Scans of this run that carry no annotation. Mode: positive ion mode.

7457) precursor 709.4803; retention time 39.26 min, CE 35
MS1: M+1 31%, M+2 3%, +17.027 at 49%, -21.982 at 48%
691.3732 (4), 690.6404 (2), 611.4143 (7), 597.4833 (100), 575.4707 (1), 566.4332 (2), 537.3917 (1), 523.4820 (2), 485.3633 (2), 471.2429 (3), 469.2732 (2), 467.4769 (2), 453.2012 (2), 441.3234 (2), 385.1183 (2), 383.2682 (2), 338.3578 (1), 299.1058 (2)

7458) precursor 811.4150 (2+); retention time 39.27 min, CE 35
1222.5525 (6), 1221.5360 (5), 1165.5408 (15), 1164.5479 (13), 1066.5122 (7), 1065.4113 (5), 802.1117 (5), 793.4561 (11), 788.5696 (19), 787.8620 (8), 737.4391 (23), 736.6368 (100), 728.0557 (5), 723.5715 (5), 722.7329 (14), 680.9318 (10), 680.1453 (45), 666.0829 (12)

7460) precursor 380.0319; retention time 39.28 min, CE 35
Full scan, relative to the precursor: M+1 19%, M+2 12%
311.9006 (100)

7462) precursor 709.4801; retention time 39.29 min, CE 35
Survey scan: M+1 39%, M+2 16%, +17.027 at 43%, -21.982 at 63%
691.5323 (3), 677.2453 (2), 673.4742 (2), 615.6169 (3), 611.4641 (7), 597.5828 (100), 596.8759 (12), 595.5629 (2), 579.4777 (2), 578.6537 (3), 575.4960 (2), 547.2497 (3), 541.2033 (2), 522.8609 (3), 487.4923 (4), 453.3121 (2), 371.3549 (3), 352.3711 (2)

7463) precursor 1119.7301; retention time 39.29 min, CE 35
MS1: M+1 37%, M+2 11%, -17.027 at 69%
1090.7412 (16), 1075.5452 (72), 1061.5999 (25), 939.4578 (26), 926.3368 (76), 878.6111 (31), 755.5522 (100), 655.3234 (39), 525.4669 (22), 523.4928 (15), 510.9845 (40)

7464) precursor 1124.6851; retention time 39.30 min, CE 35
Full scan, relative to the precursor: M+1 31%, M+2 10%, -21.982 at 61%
1106.5989 (25), 1105.6146 (23), 1096.6035 (3), 1095.6090 (4), 1067.6305 (2), 1066.6399 (100), 1065.6736 (100), 1062.6792 (1), 1061.5774 (2), 1038.6146 (4), 1037.5992 (3), 995.6169 (7), 994.5485 (7), 948.5884 (1), 899.6366 (2), 898.4642 (2), 864.5497 (2), 863.5764 (2)

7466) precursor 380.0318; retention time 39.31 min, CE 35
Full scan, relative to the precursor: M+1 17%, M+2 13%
311.9617 (100)

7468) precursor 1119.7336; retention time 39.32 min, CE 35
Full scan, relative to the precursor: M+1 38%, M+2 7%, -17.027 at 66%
1102.1401 (35), 1092.0146 (19), 1008.8844 (26), 979.6396 (40), 925.4644 (41), 924.2189 (100), 838.3646 (86), 816.3118 (38), 810.9233 (22), 714.1804 (30), 649.5345 (12), 593.2205 (93), 589.3333 (16)

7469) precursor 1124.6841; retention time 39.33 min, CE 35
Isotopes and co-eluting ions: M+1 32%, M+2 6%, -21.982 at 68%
1106.6370 (28), 1105.6632 (19), 1096.6129 (4), 1095.5845 (2), 1067.5466 (2), 1066.6344 (100), 1065.6218 (80), 1062.7076 (2), 1061.8335 (1), 1038.6218 (5), 1037.6333 (3), 995.6000 (7), 994.5878 (6), 899.6144 (1), 898.5914 (2), 864.5703 (2), 863.5686 (3)

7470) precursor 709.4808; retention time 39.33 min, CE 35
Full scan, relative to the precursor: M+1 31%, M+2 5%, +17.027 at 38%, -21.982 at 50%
691.5025 (6), 673.4744 (3), 638.5059 (3), 612.4847 (2), 611.3511 (9), 597.3885 (100), 579.7306 (4), 578.8991 (5), 539.6124 (3), 497.3420 (2), 485.3287 (3), 471.3741 (2), 453.2247 (4), 414.6936 (2), 396.9626 (3), 379.0003 (3), 353.1062 (2), 261.2249 (2)

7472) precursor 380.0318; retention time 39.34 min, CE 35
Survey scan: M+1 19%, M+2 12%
311.9578 (100)

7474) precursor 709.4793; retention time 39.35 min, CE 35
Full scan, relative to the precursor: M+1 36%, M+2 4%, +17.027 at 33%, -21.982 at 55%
691.2254 (4), 677.5383 (1), 611.4455 (5), 598.1540 (1), 597.4399 (100), 579.3624 (3), 575.5184 (1), 565.4364 (1), 523.7255 (2), 499.1985 (1), 471.1893 (1), 317.2216 (2)

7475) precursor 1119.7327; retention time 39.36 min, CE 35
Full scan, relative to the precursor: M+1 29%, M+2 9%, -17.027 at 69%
1101.6600 (48), 1075.4978 (89), 985.8619 (49), 956.6780 (31), 942.4327 (23), 863.2299 (43), 828.5549 (22), 799.7694 (47), 751.3059 (70), 694.0509 (100), 606.4229 (45), 569.4347 (31), 477.3717 (53)

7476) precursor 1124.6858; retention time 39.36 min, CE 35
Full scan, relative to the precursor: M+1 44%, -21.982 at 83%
1106.5729 (25), 1105.5920 (11), 1096.6370 (4), 1095.5854 (2), 1067.5249 (2), 1066.5793 (100), 1065.5635 (52), 1062.7742 (2), 1038.6245 (3), 1037.6578 (2), 995.6149 (7), 994.5486 (4), 949.7300 (1), 899.6223 (2), 898.5093 (1), 864.5703 (2), 863.4712 (1)

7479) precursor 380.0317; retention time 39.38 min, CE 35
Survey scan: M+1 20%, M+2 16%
311.9404 (100)

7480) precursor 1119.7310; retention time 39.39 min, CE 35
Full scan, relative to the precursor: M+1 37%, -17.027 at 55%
1101.3892 (21), 1091.4615 (25), 1086.8558 (48), 1078.7056 (51), 1061.3417 (21), 1003.5890 (55), 985.3538 (52), 897.5360 (39), 796.2191 (17), 795.0642 (30), 787.8325 (31), 763.9915 (63), 749.4824 (69), 732.5280 (100), 680.1866 (32), 668.1884 (45), 626.5958 (34)

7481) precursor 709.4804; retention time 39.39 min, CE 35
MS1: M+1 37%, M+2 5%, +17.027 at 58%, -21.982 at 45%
691.7791 (4), 691.0654 (1), 620.8079 (2), 611.4506 (7), 597.5091 (100), 596.3174 (12), 578.2919 (2), 553.3552 (1), 547.0847 (3), 541.2956 (2), 480.9716 (1), 471.1638 (2), 469.3553 (1), 467.3547 (3), 449.3123 (3), 379.1667 (1), 317.1688 (4), 277.1143 (1)

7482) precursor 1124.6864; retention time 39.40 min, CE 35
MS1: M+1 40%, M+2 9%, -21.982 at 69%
1106.6328 (27), 1105.5996 (5), 1096.6272 (4), 1095.5970 (1), 1067.5841 (4), 1066.6123 (100), 1065.5909 (24), 1062.6461 (1), 1038.7107 (3), 995.6918 (7), 994.5422 (2), 949.0280 (1), 899.6284 (1), 864.6082 (2), 863.5835 (2)

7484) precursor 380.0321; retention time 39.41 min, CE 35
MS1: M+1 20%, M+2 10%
311.9479 (100)

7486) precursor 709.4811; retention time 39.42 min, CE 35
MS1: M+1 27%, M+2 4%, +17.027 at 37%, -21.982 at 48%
691.4138 (2), 673.6400 (2), 634.9005 (2), 629.7618 (2), 611.4297 (5), 597.4366 (100), 547.5876 (2), 546.8544 (5), 533.3320 (2), 523.6311 (3), 471.0443 (3), 453.3815 (3), 449.5445 (2), 447.2120 (2), 397.0159 (2), 385.4069 (2), 355.2903 (3), 316.2614 (2)

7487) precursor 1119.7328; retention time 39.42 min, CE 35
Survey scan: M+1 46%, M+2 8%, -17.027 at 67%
1101.3054 (45), 1091.8579 (70), 1089.4708 (11), 1069.6892 (38), 1008.6733 (79), 985.8517 (67), 972.4923 (40), 963.4238 (100), 962.5785 (46), 923.8710 (27), 848.6232 (39), 796.4566 (31), 764.5220 (41), 665.1857 (17), 455.3624 (68), 316.3420 (34)

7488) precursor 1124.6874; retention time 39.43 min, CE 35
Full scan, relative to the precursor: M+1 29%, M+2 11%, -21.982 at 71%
1106.5769 (26), 1105.5757 (14), 1096.7109 (4), 1095.6384 (2), 1067.6293 (1), 1066.6121 (100), 1065.6699 (66), 1062.7990 (2), 1061.6792 (1), 1038.6465 (3), 1037.5898 (3), 995.6672 (6), 994.5483 (4), 949.5778 (2), 899.5627 (1), 898.5918 (2), 864.5846 (2), 863.5181 (3)

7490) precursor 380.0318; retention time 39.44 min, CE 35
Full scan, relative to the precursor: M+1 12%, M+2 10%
311.9506 (100)

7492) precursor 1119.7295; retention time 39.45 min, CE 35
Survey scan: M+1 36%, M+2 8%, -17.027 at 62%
1092.5681 (15), 1091.6924 (59), 1087.5754 (100), 1076.8503 (40), 1075.6237 (26), 1031.6373 (16), 1008.9050 (18), 948.8331 (17), 920.2955 (14), 799.7632 (23), 717.1538 (11), 665.8021 (19), 606.3298 (38), 602.6086 (35), 562.0482 (23), 529.1989 (25), 487.9600 (26), 384.2690 (17)

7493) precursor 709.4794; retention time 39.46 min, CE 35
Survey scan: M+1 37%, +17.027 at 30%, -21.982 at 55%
691.3933 (7), 676.8953 (2), 638.1028 (2), 611.5774 (8), 598.1288 (2), 597.4512 (100), 596.2968 (11), 587.3961 (2), 575.6070 (3), 561.5237 (1), 523.6657 (2), 477.8312 (2), 471.3871 (2), 467.5012 (2), 453.3166 (2), 427.1120 (2), 397.3286 (3), 302.3530 (1)

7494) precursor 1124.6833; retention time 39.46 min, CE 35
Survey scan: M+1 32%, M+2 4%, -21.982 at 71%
1106.6410 (24), 1105.7654 (10), 1096.5857 (4), 1095.6038 (1), 1067.7484 (2), 1066.6494 (100), 1065.6643 (35), 1038.5906 (3), 1037.6146 (1), 995.5497 (7), 994.5046 (3), 949.5658 (1), 899.6353 (1), 864.5706 (2), 863.4854 (1)

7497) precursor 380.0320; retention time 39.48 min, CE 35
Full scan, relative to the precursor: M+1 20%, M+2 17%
311.9343 (100)

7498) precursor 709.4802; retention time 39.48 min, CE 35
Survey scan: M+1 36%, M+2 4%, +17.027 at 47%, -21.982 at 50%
691.2957 (4), 611.3610 (3), 597.4398 (100), 593.5540 (1), 575.4917 (2), 570.2233 (1), 543.3965 (1), 523.1618 (3), 509.9225 (1), 479.5527 (1), 471.1529 (9), 453.1771 (3), 449.4704 (1), 438.1793 (2), 435.1378 (2), 397.1417 (2), 378.1257 (2), 299.2937 (4)

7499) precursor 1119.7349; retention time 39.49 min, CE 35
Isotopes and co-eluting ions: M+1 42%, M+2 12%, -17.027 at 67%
1101.8707 (100), 1091.7073 (78), 1061.1654 (57), 1055.7507 (13), 1032.2979 (37), 1017.2275 (82), 965.1836 (91), 963.5416 (28), 957.3932 (64), 907.5642 (47), 877.3481 (54), 829.6969 (15), 766.4667 (57), 763.5602 (63), 665.3992 (76)

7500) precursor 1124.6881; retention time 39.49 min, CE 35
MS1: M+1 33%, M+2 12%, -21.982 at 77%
1106.6564 (27), 1105.6912 (17), 1096.6873 (4), 1095.7090 (2), 1067.5676 (2), 1066.6094 (100), 1065.6182 (75), 1062.6448 (1), 1061.7489 (1), 1038.6492 (3), 1037.6057 (2), 995.6909 (7), 994.5679 (6), 949.7365 (1), 899.6371 (2), 898.6042 (2), 864.4761 (2), 863.4437 (2)

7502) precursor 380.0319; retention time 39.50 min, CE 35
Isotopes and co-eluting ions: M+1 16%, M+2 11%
311.9219 (100)

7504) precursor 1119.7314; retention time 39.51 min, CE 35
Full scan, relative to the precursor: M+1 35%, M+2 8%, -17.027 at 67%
1091.6018 (100), 1088.2537 (27), 1008.6118 (17), 1005.7893 (20), 992.4550 (52), 911.6699 (17), 885.9142 (49), 859.5680 (19), 717.9319 (45), 702.7964 (30), 565.3658 (63)

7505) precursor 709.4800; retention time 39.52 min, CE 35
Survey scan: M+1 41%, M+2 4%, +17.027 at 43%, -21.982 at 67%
691.6903 (3), 691.0886 (3), 638.4093 (4), 615.5806 (2), 611.5440 (8), 597.4542 (100), 579.5141 (3), 541.4588 (3), 523.2792 (2), 499.4432 (2), 471.2520 (3), 467.1707 (2), 453.1852 (4), 441.3428 (3), 437.3180 (2), 426.4667 (2), 379.3621 (2), 352.1502 (2)

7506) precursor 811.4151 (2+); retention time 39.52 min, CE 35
1222.6011 (8), 1221.5815 (5), 1166.4729 (6), 1165.5551 (18), 1164.5398 (12), 1066.5779 (6), 1065.4705 (5), 801.9436 (5), 793.6443 (9), 788.6136 (19), 737.5058 (28), 736.6884 (100), 727.8571 (5), 722.7459 (15), 681.1175 (9), 680.1351 (53), 666.6234 (9), 666.0169 (8)

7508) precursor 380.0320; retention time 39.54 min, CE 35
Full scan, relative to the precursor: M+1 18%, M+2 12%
311.9053 (100)

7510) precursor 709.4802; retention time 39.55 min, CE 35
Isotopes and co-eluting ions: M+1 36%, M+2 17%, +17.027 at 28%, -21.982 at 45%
691.1983 (7), 638.3943 (2), 615.6700 (4), 611.4409 (9), 597.5016 (100), 596.4905 (7), 595.4423 (2), 581.3633 (2), 547.3929 (2), 541.2573 (2), 523.5149 (3), 491.3252 (3), 487.4756 (2), 467.2512 (2), 453.2125 (2), 451.1493 (3), 429.3663 (2), 373.1309 (3)

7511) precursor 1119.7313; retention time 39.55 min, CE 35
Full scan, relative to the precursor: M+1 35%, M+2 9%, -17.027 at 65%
1102.8760 (39), 1092.4138 (92), 1091.5486 (26), 1062.3391 (30), 1008.3169 (26), 1005.3191 (13), 998.4312 (67), 962.7284 (99), 892.9446 (28), 876.7518 (14), 810.9891 (100), 792.4605 (27), 663.3028 (43), 652.5616 (86), 512.4611 (27)

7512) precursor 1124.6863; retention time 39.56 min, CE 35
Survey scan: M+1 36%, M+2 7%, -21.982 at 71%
1106.6353 (27), 1105.6440 (11), 1096.5691 (4), 1095.4783 (2), 1067.5966 (2), 1066.6177 (100), 1065.6519 (47), 1062.7710 (2), 1038.6274 (3), 1037.7166 (2), 995.6619 (7), 994.6184 (4), 899.6256 (1), 898.4988 (1), 864.5643 (2), 863.6434 (2)

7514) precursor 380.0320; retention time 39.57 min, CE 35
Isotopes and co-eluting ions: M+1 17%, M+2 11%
311.8920 (100)

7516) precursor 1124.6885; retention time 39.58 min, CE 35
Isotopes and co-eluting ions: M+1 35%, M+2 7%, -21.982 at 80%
1106.6504 (25), 1105.6785 (20), 1096.7799 (4), 1095.6416 (3), 1067.5952 (2), 1066.5922 (100), 1065.6526 (90), 1062.7211 (2), 1038.7372 (4), 1037.5601 (3), 995.6802 (8), 994.5713 (8), 899.6080 (1), 898.4956 (2), 881.5901 (1), 864.6356 (2), 863.3947 (2)

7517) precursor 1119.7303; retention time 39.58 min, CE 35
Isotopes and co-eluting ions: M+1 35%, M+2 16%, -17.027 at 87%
1091.7317 (56), 1075.8114 (25), 1021.5262 (58), 975.2111 (100), 931.6208 (23), 921.1080 (33), 910.7294 (48), 891.5408 (19), 878.6147 (28), 876.3234 (33), 866.9543 (21), 682.9067 (54), 565.4122 (40), 529.2882 (24), 448.0574 (40)

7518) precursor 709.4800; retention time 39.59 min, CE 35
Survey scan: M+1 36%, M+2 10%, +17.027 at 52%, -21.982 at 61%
691.4503 (8), 690.7802 (3), 629.4989 (3), 614.6757 (4), 611.4361 (10), 597.5074 (100), 596.4516 (9), 579.4101 (7), 547.5115 (5), 523.4395 (11), 471.0635 (8), 467.2217 (5), 466.4811 (4), 453.0384 (4), 448.2935 (3), 435.4849 (4), 397.2277 (5), 209.2383 (3)

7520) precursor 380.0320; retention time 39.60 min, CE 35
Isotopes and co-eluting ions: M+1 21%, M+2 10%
311.9398 (100)

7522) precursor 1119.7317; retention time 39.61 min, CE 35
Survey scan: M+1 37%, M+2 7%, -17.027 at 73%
1091.2070 (100), 1075.5789 (33), 1046.6200 (19), 1009.4404 (88), 1008.7896 (72), 1005.3575 (15), 990.6738 (44), 914.6669 (81), 860.2170 (37), 833.3802 (29), 777.4994 (26), 753.6038 (15), 744.4371 (21), 736.2125 (26), 677.4414 (17), 523.1777 (42), 487.4420 (57), 444.7222 (27)

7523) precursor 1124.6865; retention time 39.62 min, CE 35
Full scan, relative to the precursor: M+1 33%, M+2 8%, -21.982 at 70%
1106.5652 (23), 1105.5692 (13), 1096.6426 (3), 1095.6450 (2), 1067.7216 (3), 1066.6265 (100), 1065.6633 (56), 1062.7388 (2), 1038.6714 (4), 1037.6570 (3), 995.6558 (7), 994.5569 (4), 949.6139 (1), 899.6080 (1), 898.5422 (2), 864.5197 (2), 863.4795 (1)

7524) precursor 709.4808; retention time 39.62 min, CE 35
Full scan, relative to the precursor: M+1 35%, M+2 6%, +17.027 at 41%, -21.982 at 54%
691.2499 (5), 611.3806 (4), 597.4367 (100), 579.5090 (2), 575.4100 (2), 505.3123 (1), 471.1024 (1), 441.3438 (2), 243.2648 (1)

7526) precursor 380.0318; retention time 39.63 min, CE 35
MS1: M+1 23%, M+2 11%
311.9567 (100)

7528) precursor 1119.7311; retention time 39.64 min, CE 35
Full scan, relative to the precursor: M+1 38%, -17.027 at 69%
1091.4307 (27), 1087.3684 (58), 1061.5729 (81), 1006.7310 (29), 1005.4641 (79), 982.9104 (68), 914.6753 (63), 893.2867 (49), 795.4867 (60), 703.3734 (50), 657.3699 (38), 588.0765 (100), 485.3102 (62)

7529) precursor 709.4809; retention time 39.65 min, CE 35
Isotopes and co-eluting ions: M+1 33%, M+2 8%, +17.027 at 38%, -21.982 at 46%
691.4083 (2), 638.3057 (3), 611.6230 (6), 603.0396 (1), 597.4540 (100), 583.5323 (1), 561.5162 (2), 527.4250 (2), 453.2996 (2), 447.3007 (1), 427.4354 (1), 397.2195 (2), 357.1649 (1)

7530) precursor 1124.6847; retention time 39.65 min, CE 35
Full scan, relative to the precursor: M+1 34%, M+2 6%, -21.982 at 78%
1106.6851 (28), 1105.7545 (7), 1096.6517 (4), 1095.5874 (1), 1067.6671 (2), 1066.6520 (100), 1065.7559 (37), 1062.7346 (1), 1038.6980 (3), 1038.0077 (2), 1022.6838 (1), 995.6742 (7), 994.7762 (3), 949.7015 (2), 899.4933 (2), 898.5681 (1), 864.5469 (2), 863.4640 (1)

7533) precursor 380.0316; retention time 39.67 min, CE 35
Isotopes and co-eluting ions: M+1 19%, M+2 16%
311.8866 (100)

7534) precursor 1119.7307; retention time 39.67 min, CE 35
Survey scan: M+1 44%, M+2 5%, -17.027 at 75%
1101.3875 (16), 1075.5194 (23), 1062.7358 (74), 1035.9635 (11), 1005.7178 (25), 992.8285 (17), 963.9736 (100), 962.6699 (46), 943.4541 (25), 876.8551 (31), 810.4585 (100), 785.4646 (12), 777.1458 (24), 683.1496 (27), 650.3998 (7), 539.4593 (18)

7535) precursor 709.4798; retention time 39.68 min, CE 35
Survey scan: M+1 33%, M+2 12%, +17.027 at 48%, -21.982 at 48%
691.2380 (5), 637.4805 (2), 611.5344 (9), 597.5236 (100), 596.2526 (3), 595.4254 (6), 575.3932 (5), 555.5004 (2), 547.3672 (2), 541.3846 (4), 471.1732 (4), 469.2180 (2), 467.4213 (10), 455.3915 (3), 452.9936 (7), 337.1795 (2), 317.1686 (3), 303.3766 (4)

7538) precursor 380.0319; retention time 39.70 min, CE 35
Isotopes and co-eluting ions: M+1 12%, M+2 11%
311.9307 (100)

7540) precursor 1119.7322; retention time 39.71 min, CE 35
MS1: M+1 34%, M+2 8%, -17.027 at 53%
1101.4441 (57), 1092.7097 (41), 1078.5969 (64), 1075.3605 (26), 957.2596 (52), 948.9589 (27), 910.4435 (48), 796.5182 (73), 780.4716 (12), 765.6899 (100), 747.5273 (29), 669.1157 (38), 565.5864 (71), 563.3295 (29)

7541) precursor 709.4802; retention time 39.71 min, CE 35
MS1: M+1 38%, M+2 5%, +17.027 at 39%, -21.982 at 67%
691.4600 (9), 615.1294 (2), 611.6059 (7), 597.4301 (100), 596.6619 (11), 579.5173 (3), 575.3442 (4), 561.6312 (3), 547.4553 (2), 537.4774 (2), 501.0187 (5), 499.7375 (2), 485.1159 (2), 471.3862 (2), 453.3145 (2), 434.3546 (3), 409.2206 (2), 399.4558 (3)

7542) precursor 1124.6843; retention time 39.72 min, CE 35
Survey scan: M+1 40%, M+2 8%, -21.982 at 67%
1106.6003 (25), 1105.6578 (12), 1096.6084 (4), 1095.6656 (2), 1067.6335 (2), 1066.6433 (100), 1065.6705 (55), 1062.6797 (1), 1061.6367 (1), 1038.6804 (4), 1037.6633 (2), 995.6202 (6), 994.5400 (4), 899.6683 (1), 898.6821 (1), 864.5348 (2), 863.4795 (1)

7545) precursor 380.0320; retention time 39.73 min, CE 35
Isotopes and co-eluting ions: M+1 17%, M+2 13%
311.9455 (100)

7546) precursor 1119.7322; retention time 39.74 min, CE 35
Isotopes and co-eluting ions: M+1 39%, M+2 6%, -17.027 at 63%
1101.6912 (93), 1093.0369 (43), 1091.7749 (23), 1038.4207 (100), 1004.6409 (23), 962.5858 (23), 945.5847 (91), 889.6102 (24), 859.6201 (43), 795.1971 (52), 779.4971 (73), 599.9964 (37), 370.9965 (62)

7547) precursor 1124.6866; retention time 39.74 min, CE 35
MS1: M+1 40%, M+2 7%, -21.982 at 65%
1106.6744 (26), 1105.6282 (13), 1096.7013 (4), 1095.5874 (2), 1067.5891 (2), 1066.6030 (100), 1065.6622 (61), 1062.7114 (2), 1038.6664 (3), 1037.7446 (4), 995.5557 (6), 994.5430 (4), 949.5178 (1), 899.5228 (1), 898.4320 (1), 864.4020 (1), 863.3035 (2)

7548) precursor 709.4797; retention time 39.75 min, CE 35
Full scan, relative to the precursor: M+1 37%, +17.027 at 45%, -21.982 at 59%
691.2398 (7), 662.9501 (2), 649.2215 (2), 635.1877 (2), 611.4237 (13), 597.5616 (100), 596.9357 (26), 595.8039 (4), 593.4864 (2), 579.4979 (3), 575.6127 (4), 521.4636 (2), 505.0484 (3), 500.6853 (2), 467.1684 (3), 409.4652 (2), 317.2654 (3), 299.2818 (2)

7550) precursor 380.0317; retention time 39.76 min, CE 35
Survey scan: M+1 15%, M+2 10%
311.9022 (100)

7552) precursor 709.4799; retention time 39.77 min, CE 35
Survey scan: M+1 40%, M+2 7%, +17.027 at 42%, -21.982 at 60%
692.3556 (3), 691.3854 (11), 615.4420 (2), 611.4783 (9), 609.4649 (2), 597.5861 (100), 596.0640 (2), 595.2565 (2), 551.2908 (3), 540.4670 (3), 539.7454 (2), 523.7162 (2), 467.2742 (3), 453.1567 (3), 428.9283 (2), 397.2153 (5), 313.2565 (2), 303.1044 (2)

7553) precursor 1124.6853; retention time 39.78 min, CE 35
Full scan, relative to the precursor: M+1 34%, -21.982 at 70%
1106.6901 (23), 1105.7838 (20), 1096.7019 (3), 1095.6562 (3), 1067.6648 (2), 1066.6104 (100), 1065.6302 (81), 1062.6942 (2), 1061.6917 (1), 1038.6670 (4), 1037.5741 (3), 995.5619 (7), 994.5720 (6), 948.8033 (1), 899.6766 (1), 898.5555 (2), 864.5844 (2), 863.3936 (2)

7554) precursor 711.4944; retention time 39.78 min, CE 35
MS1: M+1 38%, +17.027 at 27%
693.3430 (7), 684.0494 (3), 675.8900 (2), 675.2509 (2), 637.7622 (3), 613.5098 (6), 599.5259 (100), 598.3946 (9), 597.4622 (2), 595.1451 (2), 592.9456 (1), 581.5738 (2), 525.5939 (1), 507.7184 (2), 455.4667 (2), 414.8094 (3), 393.4711 (2)

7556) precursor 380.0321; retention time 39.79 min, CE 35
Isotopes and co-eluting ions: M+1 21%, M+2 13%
311.9346 (100)

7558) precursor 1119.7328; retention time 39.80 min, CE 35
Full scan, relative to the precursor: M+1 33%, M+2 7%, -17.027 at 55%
1091.6843 (79), 1076.6281 (83), 1039.9928 (71), 1008.4548 (60), 893.5875 (37), 877.2520 (63), 833.2804 (43), 781.2823 (93), 699.3611 (74), 668.3435 (43), 658.6010 (32), 652.2869 (100), 600.5616 (20)

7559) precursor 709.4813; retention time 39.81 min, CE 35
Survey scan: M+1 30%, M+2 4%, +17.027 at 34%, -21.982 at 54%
690.8467 (3), 681.1994 (1), 615.7077 (1), 611.5346 (8), 597.6332 (100), 596.9750 (5), 541.5194 (4), 523.1527 (2), 509.4682 (2), 505.2290 (1), 471.1306 (5), 470.3135 (2), 467.4637 (3), 458.4081 (1), 453.2408 (3), 447.0423 (2), 403.7279 (2), 317.2644 (2)

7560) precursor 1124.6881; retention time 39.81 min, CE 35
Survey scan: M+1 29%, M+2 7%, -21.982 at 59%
1106.6354 (25), 1105.6489 (19), 1096.7069 (4), 1095.6318 (4), 1067.6588 (2), 1066.6240 (100), 1065.7100 (94), 1062.6925 (2), 1061.7578 (1), 1038.7249 (3), 1037.6890 (3), 995.5874 (8), 994.5618 (7), 948.6179 (1), 899.5673 (2), 898.5609 (2), 864.5956 (2), 863.5201 (3)

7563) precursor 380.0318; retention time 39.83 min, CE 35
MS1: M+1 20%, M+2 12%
311.9290 (100)

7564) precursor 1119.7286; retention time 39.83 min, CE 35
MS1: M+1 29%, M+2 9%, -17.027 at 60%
1091.6384 (51), 1077.7422 (71), 1076.0889 (19), 1009.4429 (75), 1008.6499 (32), 1000.4229 (100), 948.4072 (43), 946.4729 (43), 921.4939 (32), 877.9526 (14), 877.2375 (67), 813.0277 (43), 805.2262 (28), 662.5519 (61), 661.8947 (58), 655.3781 (31), 588.2600 (21), 581.1007 (35)

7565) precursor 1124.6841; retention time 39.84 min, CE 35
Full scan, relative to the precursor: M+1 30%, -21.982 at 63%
1106.7773 (22), 1105.7469 (24), 1096.6189 (4), 1095.6752 (4), 1067.7158 (1), 1066.6337 (100), 1065.6860 (89), 1062.6710 (2), 1061.6919 (1), 1038.6968 (4), 1037.6686 (2), 995.6406 (6), 994.6118 (6), 949.6549 (2), 948.5920 (1), 899.5868 (2), 864.5280 (2), 863.4680 (2)

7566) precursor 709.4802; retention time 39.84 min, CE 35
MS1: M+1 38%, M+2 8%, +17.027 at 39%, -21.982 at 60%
691.6775 (7), 691.0710 (4), 689.4376 (3), 677.4005 (2), 615.4854 (2), 611.4003 (12), 597.4598 (100), 575.4406 (2), 555.3166 (2), 552.4656 (2), 547.3199 (2), 545.1637 (2), 470.9874 (4), 467.1698 (2), 453.1129 (3), 447.5125 (5), 400.0607 (2), 299.2299 (4)

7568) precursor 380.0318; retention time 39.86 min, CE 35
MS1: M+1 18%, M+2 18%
311.9813 (100), 310.7512 (2)

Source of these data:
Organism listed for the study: Brassica oleracea var. capitata
Acquired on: LTQ-FT (Thermo Fisher Scientific)
Run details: cultivar: K7-705; tissue: leaf; organism: Brassica oleracea var. capitata
Title: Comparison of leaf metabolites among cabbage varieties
